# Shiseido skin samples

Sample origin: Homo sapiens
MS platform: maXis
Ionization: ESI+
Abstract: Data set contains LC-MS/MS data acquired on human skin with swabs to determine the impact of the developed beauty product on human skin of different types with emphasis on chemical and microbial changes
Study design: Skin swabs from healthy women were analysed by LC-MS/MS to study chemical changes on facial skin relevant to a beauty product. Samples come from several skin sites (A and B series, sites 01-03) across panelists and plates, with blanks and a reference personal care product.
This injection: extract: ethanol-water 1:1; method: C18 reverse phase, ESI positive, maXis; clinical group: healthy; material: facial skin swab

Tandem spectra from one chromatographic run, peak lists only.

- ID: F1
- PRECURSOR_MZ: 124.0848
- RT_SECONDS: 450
Product m/z;height
124.087;100.0
107.066;20.1

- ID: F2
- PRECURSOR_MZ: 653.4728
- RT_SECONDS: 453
Product m/z;height
283.260;100.0
284.265;24.1
311.285;5.5
175.115;4.9
358.374;4.3
283.184;3.2
338.105;3.1
568.393;3.1
596.377;3.0
285.278;2.8

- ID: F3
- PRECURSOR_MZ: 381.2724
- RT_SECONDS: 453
Product m/z;height
381.277;100.0
211.037;11.6
283.262;5.3
336.935;5.2
365.960;5.1
371.888;4.9
363.209;4.6
379.247;4.1
358.235;2.2

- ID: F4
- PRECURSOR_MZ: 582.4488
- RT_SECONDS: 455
Product m/z;height
283.262;100.0
565.432;20.0
284.265;18.7
566.441;6.2
285.271;3.9
177.114;2.1

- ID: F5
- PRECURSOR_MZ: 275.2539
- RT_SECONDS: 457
Product m/z;height
257.241;100.0
268.878;20.4
103.075;19.7
237.218;17.2
254.257;13.7
239.868;12.6
218.934;4.8

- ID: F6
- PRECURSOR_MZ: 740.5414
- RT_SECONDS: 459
Product m/z;height
740.546;100.0
309.280;61.4
737.972;27.2
675.441;21.6
310.279;20.0
181.157;19.4
147.098;19.0
575.336;17.8
265.246;17.6
737.452;17.6

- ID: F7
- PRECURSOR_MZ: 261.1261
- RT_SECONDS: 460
Product m/z;height
212.902;100.0
95.087;89.2
202.114;82.0
183.091;74.8
203.901;45.0
213.876;37.9

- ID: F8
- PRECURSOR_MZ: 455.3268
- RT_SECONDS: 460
Product m/z;height
172.984;100.0
438.793;91.2
117.086;85.7
96.933;82.4
452.338;80.2
315.151;76.9
392.828;71.4
272.848;61.5
315.061;61.5
410.791;58.2

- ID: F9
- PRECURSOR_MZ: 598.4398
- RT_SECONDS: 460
Product m/z;height
598.443;100.0
308.221;44.4
376.285;21.6
311.291;18.5
235.797;17.7
441.849;16.3
111.110;14.9
234.178;13.4
161.129;12.9
149.127;12.1

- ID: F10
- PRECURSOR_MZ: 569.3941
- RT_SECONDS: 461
Product m/z;height
569.402;100.0
311.299;6.3
202.892;3.9
398.088;3.4
222.147;3.0
513.764;3.0
523.836;2.8
270.874;2.8
468.392;2.8
189.042;2.6

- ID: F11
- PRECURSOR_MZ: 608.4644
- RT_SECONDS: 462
Product m/z;height
309.276;100.0
591.456;21.4
310.280;19.9
605.898;7.3
605.391;5.6
448.827;5.0
606.841;4.7
592.456;4.1
540.845;4.0
155.102;3.9

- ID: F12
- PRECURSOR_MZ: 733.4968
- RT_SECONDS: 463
Product m/z;height
733.506;100.0
463.253;3.8
317.703;3.1
464.945;2.9
307.258;2.7
311.289;2.7
729.999;2.6
411.389;2.6
612.914;2.5
642.206;2.4

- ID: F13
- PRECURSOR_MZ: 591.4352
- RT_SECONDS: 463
Product m/z;height
309.276;100.0
310.279;56.4
588.412;23.9
587.292;20.4
591.428;19.8
177.139;15.2
258.109;13.9
241.144;13.7
270.242;12.3
322.842;12.3

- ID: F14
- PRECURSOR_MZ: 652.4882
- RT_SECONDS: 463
Product m/z;height
309.278;100.0
310.286;72.6
650.456;70.5
339.209;50.5
650.734;45.8
353.337;44.7
411.018;44.7
340.225;42.6
511.904;42.6
633.991;42.6

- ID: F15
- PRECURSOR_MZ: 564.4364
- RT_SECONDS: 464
Product m/z;height
309.275;100.0
547.427;24.0
311.284;13.0
203.067;10.8
391.088;10.1
247.239;9.8
516.825;9.5
202.072;9.0
349.229;8.1
312.285;7.8

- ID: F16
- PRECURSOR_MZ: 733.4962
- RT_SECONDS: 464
Product m/z;height
733.503;100.0
311.288;6.2
731.463;4.9
215.257;4.0
224.990;3.7
166.970;3.5
312.293;3.5
238.146;3.3
433.760;3.2
730.472;3.2

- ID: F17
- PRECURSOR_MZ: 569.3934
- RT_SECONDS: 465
Product m/z;height
284.102;100.0
424.330;100.0
429.266;98.6
95.012;97.3
552.737;97.3
328.224;95.9
492.413;95.9
533.450;94.6
293.195;91.9
311.292;89.2

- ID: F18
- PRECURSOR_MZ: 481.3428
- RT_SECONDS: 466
Product m/z;height
97.098;100.0
386.193;49.0
99.042;43.9
383.328;43.3
436.273;42.3
351.316;41.8
381.345;37.2
222.909;36.7
342.227;35.7
478.759;33.7

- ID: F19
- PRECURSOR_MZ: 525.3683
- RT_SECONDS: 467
Product m/z;height
525.372;100.0
523.363;59.1
297.168;14.5
414.139;14.1
127.146;12.9
285.293;12.8
340.838;12.5
268.295;12.1
197.222;11.6
509.438;10.9

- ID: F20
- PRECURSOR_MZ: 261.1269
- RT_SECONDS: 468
Product m/z;height
261.131;100.0
119.954;11.2
240.885;8.7

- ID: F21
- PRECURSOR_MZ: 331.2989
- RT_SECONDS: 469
Product m/z;height
331.300;100.0
235.821;27.5
268.961;25.6
117.073;19.2
127.097;18.7
321.124;17.9
313.296;16.3
315.184;16.0
95.082;15.2
240.240;12.8

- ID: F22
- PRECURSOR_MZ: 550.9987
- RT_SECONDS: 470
Product m/z;height
297.273;100.0
536.990;45.5
311.284;30.4
537.504;24.4
298.282;22.4
319.938;19.9
528.770;19.6
311.310;18.8
517.782;18.8
421.349;18.5

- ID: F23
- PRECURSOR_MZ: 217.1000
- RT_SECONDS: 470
Product m/z;height
177.109;100.0
152.947;91.6

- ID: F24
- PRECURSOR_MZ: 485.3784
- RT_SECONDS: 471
Product m/z;height
485.382;100.0
339.296;8.2
229.150;7.4
89.064;6.7
425.212;5.1
457.263;4.7
209.119;4.2
459.785;3.9
455.276;3.9
458.890;3.8

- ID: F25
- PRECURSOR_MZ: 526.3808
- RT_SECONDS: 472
Product m/z;height
311.291;100.0
187.172;83.2
193.155;67.9
165.089;64.9
523.344;64.1
308.183;62.6
247.168;60.3
159.116;59.5
199.205;59.5
203.177;58.8

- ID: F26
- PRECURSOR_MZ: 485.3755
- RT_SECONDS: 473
Product m/z;height
485.381;100.0
409.300;8.4
148.987;7.6
431.808;6.7
360.142;6.1
351.186;5.6
483.398;5.4
384.323;4.9
348.218;4.5
311.282;1.7

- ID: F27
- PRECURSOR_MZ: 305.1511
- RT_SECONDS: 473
Product m/z;height
305.156;100.0
107.966;5.9

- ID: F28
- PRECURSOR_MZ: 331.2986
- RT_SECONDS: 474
Product m/z;height
331.300;100.0
329.188;64.3
135.082;28.0
236.205;19.3
117.070;18.4
191.140;18.4
308.899;17.5
131.089;15.7
297.181;13.2
313.065;11.6

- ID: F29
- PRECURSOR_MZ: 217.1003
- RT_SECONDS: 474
Product m/z;height
217.102;100.0
153.934;17.6
158.084;13.0
175.107;8.7

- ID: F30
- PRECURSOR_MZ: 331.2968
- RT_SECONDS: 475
Product m/z;height
313.287;100.0
329.237;80.7
252.948;65.2
93.035;61.5
329.158;59.6
217.198;50.9
184.908;46.0
109.101;45.3
284.809;34.8
169.119;31.7

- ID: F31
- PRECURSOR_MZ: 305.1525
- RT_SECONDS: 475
Product m/z;height
305.156;100.0
262.862;10.5
247.107;9.0
285.275;8.0
261.905;7.7
162.912;6.7
286.105;4.9

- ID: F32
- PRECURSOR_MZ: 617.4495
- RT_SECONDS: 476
Product m/z;height
617.457;100.0
615.440;39.4
133.089;11.7
231.216;9.2
595.331;8.8
208.955;8.1
300.254;8.0
597.423;7.8
329.216;7.5
545.416;7.5

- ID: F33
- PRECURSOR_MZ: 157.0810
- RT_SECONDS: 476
Product m/z;height
157.082;100.0
117.960;22.0

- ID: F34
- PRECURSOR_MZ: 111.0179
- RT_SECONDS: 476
Product m/z;height
100.011;100.0
84.949;41.0
101.012;38.3
100.954;33.9
97.012;31.3

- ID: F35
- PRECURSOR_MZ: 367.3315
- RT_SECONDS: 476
Product m/z;height
365.264;100.0
107.084;51.0
159.116;49.0
153.157;43.1
287.274;41.6
365.123;36.8
259.245;35.8
250.975;33.8
105.071;31.4
306.091;30.4

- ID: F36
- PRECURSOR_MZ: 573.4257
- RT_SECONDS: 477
Product m/z;height
573.432;100.0
571.422;36.3
258.167;17.4
283.249;10.9
552.402;8.9
226.872;8.8
182.151;8.7
178.113;8.5
330.969;7.8
172.990;7.7

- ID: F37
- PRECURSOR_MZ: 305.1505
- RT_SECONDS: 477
Product m/z;height
216.887;100.0
238.892;87.8
244.212;61.0
285.800;53.7
193.867;15.8

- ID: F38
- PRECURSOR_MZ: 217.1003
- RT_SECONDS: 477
Product m/z;height
152.944;100.0
133.925;88.1

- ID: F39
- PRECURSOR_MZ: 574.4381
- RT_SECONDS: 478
Product m/z;height
574.446;100.0
258.166;18.0
571.422;11.7
402.356;8.5
402.332;6.0
572.438;5.9
259.175;5.9
119.081;5.4
242.175;4.3
91.072;4.1

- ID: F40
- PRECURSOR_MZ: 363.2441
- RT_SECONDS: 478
Product m/z;height
361.218;100.0
251.122;86.9
361.271;54.8

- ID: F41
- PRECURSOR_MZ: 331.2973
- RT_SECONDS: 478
Product m/z;height
331.297;100.0
162.906;21.5
213.132;17.0
191.032;16.6
289.256;14.1
131.085;13.8
313.283;12.3
181.099;10.6
272.872;10.6
284.805;4.0

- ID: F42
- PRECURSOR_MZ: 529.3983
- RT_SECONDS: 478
Product m/z;height
529.405;100.0
527.391;45.2
527.357;28.1
289.155;23.4
90.980;22.2
317.062;20.8
387.868;18.9
373.068;17.3
311.299;16.7
383.248;16.3

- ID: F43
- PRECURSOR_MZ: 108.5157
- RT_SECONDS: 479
Product m/z;height
99.510;100.0
90.506;78.5
108.515;65.3
100.509;59.5
101.127;13.2

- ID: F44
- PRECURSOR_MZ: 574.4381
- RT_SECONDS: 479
Product m/z;height
571.422;100.0
258.168;76.1
572.425;49.0
259.170;38.5
131.068;32.4
184.135;28.7
540.393;26.0
403.335;24.9
186.144;21.4
240.156;21.2

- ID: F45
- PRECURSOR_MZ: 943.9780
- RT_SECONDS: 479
Product m/z;height
786.527;100.0
696.606;86.9
284.155;83.4
413.264;81.6
447.271;77.2
897.638;76.4
280.259;65.0
802.635;62.3
716.721;59.7
836.717;58.8

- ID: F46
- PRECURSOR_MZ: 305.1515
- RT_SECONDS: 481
Product m/z;height
236.909;100.0
91.053;84.0
243.127;78.3
286.818;68.9
265.880;64.2
245.885;57.6
269.894;55.7
238.879;33.0
245.184;19.8

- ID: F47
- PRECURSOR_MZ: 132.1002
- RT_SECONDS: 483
Product m/z;height
117.955;100.0
132.103;96.6
97.013;89.3
111.020;71.1
120.024;70.5
115.967;67.1
112.015;63.1
98.960;53.7

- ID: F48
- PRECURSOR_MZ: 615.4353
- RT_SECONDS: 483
Product m/z;height
407.333;100.0
284.800;78.1
97.102;70.6
121.099;69.8
263.196;66.4
261.210;64.7
304.896;56.3
598.520;51.3
298.000;50.4
167.080;48.7

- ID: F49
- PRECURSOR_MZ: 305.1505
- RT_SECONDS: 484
Product m/z;height
235.904;100.0
281.904;90.2
298.912;69.6
159.100;68.6
238.905;61.7
200.859;56.9
280.901;48.0
303.141;40.2
80.945;33.3

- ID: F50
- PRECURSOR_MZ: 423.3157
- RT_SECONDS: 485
Product m/z;height
401.127;100.0
213.108;81.1
402.191;67.9
391.921;66.0
311.157;62.3
263.131;60.4
421.305;60.4
284.808;50.9
401.966;27.4

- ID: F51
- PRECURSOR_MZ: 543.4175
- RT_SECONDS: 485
Product m/z;height
543.419;100.0
540.438;17.8
409.242;17.5
541.467;16.2
162.905;15.9
200.152;13.9
213.894;13.6
540.463;13.6
234.183;12.6
372.300;12.3

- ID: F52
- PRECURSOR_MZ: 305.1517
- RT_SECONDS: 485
Product m/z;height
305.155;100.0
115.999;10.6
303.146;7.5
281.897;6.6
264.121;6.0
303.175;5.4
243.885;4.8

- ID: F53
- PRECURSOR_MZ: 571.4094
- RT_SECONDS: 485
Product m/z;height
569.373;100.0
568.377;98.2
242.153;91.0
145.105;81.1
453.341;81.1
384.730;70.3
299.255;66.7
207.058;55.9
529.901;45.1
569.286;33.3

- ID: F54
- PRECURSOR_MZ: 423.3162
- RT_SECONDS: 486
Product m/z;height
423.320;100.0
286.200;10.0
250.771;8.2
172.080;7.9
171.057;7.4
421.336;6.1
406.793;5.7
163.040;4.9
104.079;3.9
189.218;2.3

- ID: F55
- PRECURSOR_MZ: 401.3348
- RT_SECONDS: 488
Product m/z;height
383.331;100.0
93.073;38.7
124.113;36.4
177.124;33.9
281.197;30.0
225.158;29.0
379.801;28.1
239.184;27.4
95.090;26.8
190.899;26.4

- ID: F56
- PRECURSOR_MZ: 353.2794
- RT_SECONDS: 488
Product m/z;height
353.279;100.0
334.988;53.3
223.179;44.4
226.942;43.8
113.025;40.2
182.869;39.1
295.145;36.7
158.956;35.5
302.824;34.3
235.247;25.4

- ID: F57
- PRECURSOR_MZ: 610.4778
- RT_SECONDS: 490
Product m/z;height
311.291;100.0
593.456;31.7
312.291;28.7
594.464;20.2
593.491;19.7
610.484;17.9
82.947;17.6
297.276;17.2
603.797;15.7
190.908;15.5

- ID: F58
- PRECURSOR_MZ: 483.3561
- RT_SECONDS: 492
Product m/z;height
481.363;100.0
467.373;36.5
83.086;35.6
314.917;30.0
441.866;29.2
466.837;28.8
464.156;27.0
381.333;26.6
166.090;25.3
328.289;18.5

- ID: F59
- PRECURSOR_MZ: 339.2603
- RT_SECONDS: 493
Product m/z;height
339.265;100.0
337.103;23.3
295.104;12.7
337.309;8.7
257.063;8.6
230.870;6.6
249.086;4.4
325.742;2.3

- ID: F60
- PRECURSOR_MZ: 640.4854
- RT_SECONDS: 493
Product m/z;height
308.223;100.0
376.277;67.4
443.216;38.8
397.238;37.2
400.315;34.9
132.067;34.1
377.290;34.1
419.328;34.1
295.184;33.7
350.260;32.6

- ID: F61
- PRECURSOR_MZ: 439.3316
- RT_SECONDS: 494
Product m/z;height
439.336;100.0
168.002;17.5
162.906;16.0
308.028;16.0
245.190;15.8
182.158;11.4
432.786;11.2
420.882;10.9
421.894;9.7
437.335;9.2

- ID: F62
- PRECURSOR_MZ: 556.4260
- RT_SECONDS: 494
Product m/z;height
556.432;100.0
308.222;23.0
553.416;22.2
554.372;20.3
240.158;18.1
503.700;18.1
290.209;17.4
554.405;16.9
261.233;16.7
334.273;15.9

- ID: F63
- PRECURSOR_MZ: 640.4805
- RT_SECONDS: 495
Product m/z;height
308.223;100.0
227.131;82.6
334.869;78.5
337.310;76.4
525.808;66.7
286.823;64.6
376.279;64.6
499.360;64.6
482.352;61.1
331.164;59.0

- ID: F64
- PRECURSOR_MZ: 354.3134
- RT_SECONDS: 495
Product m/z;height
354.316;100.0
313.284;76.4
145.109;54.7
349.325;47.8
176.137;45.8
80.022;39.9
331.295;39.4
332.295;12.3
330.887;9.9

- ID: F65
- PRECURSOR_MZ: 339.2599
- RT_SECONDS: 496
Product m/z;height
339.263;100.0
337.099;19.9
130.998;5.2
335.923;3.8
337.143;3.7
324.016;2.5

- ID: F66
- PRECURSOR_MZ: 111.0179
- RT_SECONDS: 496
Product m/z;height
107.015;100.0
111.018;76.5

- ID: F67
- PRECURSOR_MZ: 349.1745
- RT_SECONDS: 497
Product m/z;height
349.178;100.0
331.297;36.8
225.198;9.5
250.042;9.4
207.156;7.7
82.032;1.9

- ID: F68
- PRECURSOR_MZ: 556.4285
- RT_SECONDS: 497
Product m/z;height
556.434;100.0
308.220;10.7
334.275;3.9
335.273;2.7
121.102;2.1
554.361;1.8
364.282;1.4
222.182;1.3
251.080;1.3
550.889;1.3

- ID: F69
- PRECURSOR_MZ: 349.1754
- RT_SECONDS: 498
Product m/z;height
153.182;100.0
328.844;96.1
133.969;90.4
347.296;72.1
339.929;51.9
332.302;16.3

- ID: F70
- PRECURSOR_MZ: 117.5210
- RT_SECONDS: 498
Product m/z;height
117.932;100.0

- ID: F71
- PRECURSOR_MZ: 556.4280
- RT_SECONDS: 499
Product m/z;height
556.434;100.0
308.222;14.9
334.274;7.2
309.222;5.8
553.876;4.5
553.380;4.4
554.370;3.6
240.162;2.6
95.081;2.3
234.184;2.1

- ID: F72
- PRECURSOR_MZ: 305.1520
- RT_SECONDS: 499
Product m/z;height
187.879;100.0
162.910;94.3
261.896;86.0
281.898;85.0
291.099;85.0
175.883;70.1
279.907;60.7
280.896;38.3
279.244;14.0

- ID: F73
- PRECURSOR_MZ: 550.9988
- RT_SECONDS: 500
Product m/z;height
549.496;100.0
185.135;86.7
80.945;80.0
528.503;65.2
537.988;64.5
301.147;61.5
175.990;60.7
443.307;60.7
547.365;60.7
456.858;57.8

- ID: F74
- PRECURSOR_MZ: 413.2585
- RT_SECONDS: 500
Product m/z;height
301.142;100.0
231.054;21.5
189.016;20.6
171.004;20.2
222.919;16.3
411.171;14.5
190.895;13.5
245.185;13.5
170.054;12.8
221.153;12.8

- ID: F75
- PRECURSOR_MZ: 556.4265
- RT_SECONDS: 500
Product m/z;height
554.389;100.0
553.379;78.3
318.123;49.3
89.062;44.7
308.216;41.5
110.093;40.5
491.785;39.2
225.174;37.3
413.257;35.5
421.334;33.6

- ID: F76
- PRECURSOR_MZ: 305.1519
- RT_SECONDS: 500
Product m/z;height
305.152;100.0
247.879;12.2
251.113;9.2
203.909;8.7
237.998;8.3
125.080;8.1
219.990;7.4
238.910;7.4
283.910;7.4
263.897;6.6

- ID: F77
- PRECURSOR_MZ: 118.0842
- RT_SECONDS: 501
Product m/z;height
118.086;100.0

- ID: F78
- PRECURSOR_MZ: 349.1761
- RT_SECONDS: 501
Product m/z;height
347.164;100.0
347.269;96.1
304.867;67.5

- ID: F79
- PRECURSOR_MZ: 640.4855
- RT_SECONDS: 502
Product m/z;height
640.489;100.0
376.282;41.0
308.222;25.9
278.214;16.4
142.087;16.2
196.850;11.7
302.827;11.6
199.168;11.3
486.362;10.2
535.317;10.2

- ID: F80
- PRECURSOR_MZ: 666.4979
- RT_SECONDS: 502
Product m/z;height
666.505;100.0
376.286;36.1
377.291;16.9
161.135;11.1
629.961;10.6
128.952;9.6
222.191;9.5
378.278;9.3
605.536;9.3
286.934;8.8

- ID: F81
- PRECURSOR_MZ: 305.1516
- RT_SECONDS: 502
Product m/z;height
233.105;100.0
174.010;95.4
237.984;93.0
281.901;82.6
205.862;70.9
80.947;69.7
216.976;67.4
303.227;55.8
259.890;46.5
91.009;31.4

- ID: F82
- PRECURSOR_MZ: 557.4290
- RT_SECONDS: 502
Product m/z;height
557.437;100.0
242.849;45.1
555.477;33.1
250.244;27.2
342.768;26.0
253.107;23.8
80.950;23.0
388.950;22.4
540.468;21.0
198.017;20.7

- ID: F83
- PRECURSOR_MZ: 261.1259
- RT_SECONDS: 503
Product m/z;height
184.883;100.0
245.065;83.7
215.972;74.4
134.070;60.5

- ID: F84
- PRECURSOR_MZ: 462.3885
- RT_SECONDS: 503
Product m/z;height
462.393;100.0
445.381;60.1
444.387;42.9
444.655;33.3
198.186;29.7
376.918;29.7
446.370;28.7
384.283;27.7
173.072;24.4
303.192;24.1

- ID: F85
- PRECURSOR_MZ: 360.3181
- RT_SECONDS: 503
Product m/z;height
360.323;100.0
190.900;21.3
180.916;20.8
208.932;18.0
121.963;17.3
158.963;14.9
348.818;13.4
242.019;10.1
358.712;5.5
300.803;3.3

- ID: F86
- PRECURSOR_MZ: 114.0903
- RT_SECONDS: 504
Product m/z;height
114.090;100.0
114.056;26.3

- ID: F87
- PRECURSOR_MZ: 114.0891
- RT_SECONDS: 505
Product m/z;height
114.092;100.0
74.937;14.0

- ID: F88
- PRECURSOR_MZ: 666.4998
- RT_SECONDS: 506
Product m/z;height
666.506;100.0
284.816;19.1
95.083;17.4
317.173;17.3
105.068;15.8
308.217;14.2
292.203;13.9
339.286;13.6
286.810;13.2
289.187;12.9

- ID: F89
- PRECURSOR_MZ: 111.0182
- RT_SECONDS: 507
Product m/z;height
98.008;100.0
100.958;56.3

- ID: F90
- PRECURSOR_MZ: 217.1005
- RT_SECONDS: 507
Product m/z;height
217.102;100.0
177.115;5.7
182.107;2.1

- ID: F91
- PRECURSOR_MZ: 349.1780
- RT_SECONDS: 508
Product m/z;height
349.180;100.0
347.176;18.3
303.172;15.7
302.816;14.7
199.200;13.1
333.198;13.1
281.281;10.8

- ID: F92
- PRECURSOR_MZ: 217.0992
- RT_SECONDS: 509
Product m/z;height
176.117;100.0
111.039;20.9

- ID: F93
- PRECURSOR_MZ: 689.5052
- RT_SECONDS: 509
Product m/z;height
689.508;100.0
117.092;40.3
687.798;38.6
344.014;35.2
523.412;31.9
264.854;30.9
552.722;29.2
311.177;28.5
599.378;24.8
503.370;23.8

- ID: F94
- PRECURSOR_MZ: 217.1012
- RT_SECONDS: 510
Product m/z;height
135.966;100.0
174.070;95.3
135.041;89.5

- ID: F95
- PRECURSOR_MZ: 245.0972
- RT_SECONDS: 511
Product m/z;height
245.097;100.0
201.069;26.2
124.087;21.8
220.905;21.3
227.093;19.8
139.119;18.4
172.086;15.2
107.966;11.3

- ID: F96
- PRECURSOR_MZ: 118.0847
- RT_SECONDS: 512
Product m/z;height
118.085;100.0
117.976;23.2
118.121;21.9
118.108;13.9

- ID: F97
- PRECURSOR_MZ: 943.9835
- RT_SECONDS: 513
Product m/z;height
943.992;100.0
931.001;14.2
559.351;12.4
645.660;11.3
184.014;10.8
883.048;10.0
892.590;9.7
593.133;8.6
660.829;8.4
135.101;8.3

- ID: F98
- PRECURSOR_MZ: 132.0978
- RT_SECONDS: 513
Product m/z;height
132.102;100.0
115.964;84.1
111.021;25.2
120.024;25.2
86.096;21.8
113.017;14.4
100.019;6.4
107.128;4.2
121.020;4.2

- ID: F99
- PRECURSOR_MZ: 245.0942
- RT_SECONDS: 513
Product m/z;height
184.887;100.0
179.126;58.9

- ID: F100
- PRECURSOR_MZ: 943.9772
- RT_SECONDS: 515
Product m/z;height
473.360;100.0
430.828;98.0
639.543;90.9
816.559;90.9
448.694;70.7
467.345;64.6
850.994;60.6
575.416;56.6
399.248;53.5
540.774;49.5

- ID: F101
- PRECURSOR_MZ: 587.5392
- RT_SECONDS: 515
Product m/z;height
585.432;100.0
183.173;45.1
285.828;40.4
508.236;31.5
572.846;31.0
449.338;30.0
199.144;28.6
417.769;28.6
327.284;26.3
585.070;25.4

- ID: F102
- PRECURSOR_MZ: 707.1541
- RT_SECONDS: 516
Product m/z;height
175.133;100.0
214.112;66.7
291.241;63.9
130.052;61.8
515.364;59.0
669.342;58.4
420.505;57.6
544.982;56.9
704.041;55.6
343.022;54.9

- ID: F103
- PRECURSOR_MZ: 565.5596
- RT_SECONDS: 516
Product m/z;height
565.567;100.0
282.278;54.4
310.310;50.5
283.284;23.6
327.342;22.1
281.305;15.1
311.310;10.2
494.697;9.4
197.141;8.5
226.947;6.3

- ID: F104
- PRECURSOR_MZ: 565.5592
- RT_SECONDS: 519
Product m/z;height
310.309;100.0
282.277;99.3
327.332;57.1
311.310;52.3
281.297;42.0
309.327;31.9
299.305;31.7
283.278;21.9
300.306;19.2
388.223;13.3

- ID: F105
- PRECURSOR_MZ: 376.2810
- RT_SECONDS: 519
Product m/z;height
376.277;100.0
361.253;40.1
308.230;35.1
209.154;30.0
167.130;23.8
207.157;23.8
229.194;23.3
132.098;20.4
228.894;19.6
228.108;18.1

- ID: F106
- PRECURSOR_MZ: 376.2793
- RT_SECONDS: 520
Product m/z;height
376.280;100.0
188.910;16.9
242.842;13.7
157.981;13.5
297.804;12.9
374.237;12.2
135.103;11.7
284.141;11.6
147.085;11.4
319.223;11.2

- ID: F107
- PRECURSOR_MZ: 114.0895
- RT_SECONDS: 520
Product m/z;height
114.090;100.0
113.072;16.7
114.255;2.8

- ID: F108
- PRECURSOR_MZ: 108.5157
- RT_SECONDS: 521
Product m/z;height
102.850;100.0

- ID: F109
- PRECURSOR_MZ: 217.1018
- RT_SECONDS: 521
Product m/z;height
217.102;100.0
169.955;6.2
179.913;2.7

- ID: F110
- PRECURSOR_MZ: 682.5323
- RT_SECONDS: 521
Product m/z;height
418.760;100.0
212.131;90.2
300.874;85.3
474.317;82.3
184.887;81.3
624.437;79.4
664.447;79.4
278.134;78.4
502.832;77.5
350.146;73.5

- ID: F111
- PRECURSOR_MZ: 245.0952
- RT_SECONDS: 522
Product m/z;height
245.098;100.0
228.117;12.8
184.098;12.0

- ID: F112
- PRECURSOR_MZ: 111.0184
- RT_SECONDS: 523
Product m/z;height
100.013;100.0
89.003;97.4
106.014;81.0

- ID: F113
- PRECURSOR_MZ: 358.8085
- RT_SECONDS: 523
Product m/z;height
216.928;100.0
190.901;95.5
132.988;74.4
256.162;65.4
319.149;61.7
313.186;55.6
357.281;51.9
310.910;49.6
357.184;47.4
339.247;44.4

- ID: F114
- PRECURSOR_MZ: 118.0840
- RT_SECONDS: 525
Product m/z;height
118.087;100.0
114.018;10.2

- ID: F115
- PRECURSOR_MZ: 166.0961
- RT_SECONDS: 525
Product m/z;height
166.095;100.0
125.092;14.3
124.091;10.5
120.078;9.5

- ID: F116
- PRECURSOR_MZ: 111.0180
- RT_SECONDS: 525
Product m/z;height
111.053;100.0
111.096;55.9
110.069;55.5
110.961;22.7

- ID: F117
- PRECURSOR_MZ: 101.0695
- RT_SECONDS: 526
Product m/z;height
101.070;100.0
101.399;2.2
101.101;2.1

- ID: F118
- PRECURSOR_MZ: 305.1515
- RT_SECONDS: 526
Product m/z;height
305.155;100.0
303.167;6.6
258.880;5.9
114.080;4.8
212.878;4.8
80.946;3.9
191.908;3.7
289.059;2.9
258.816;1.5
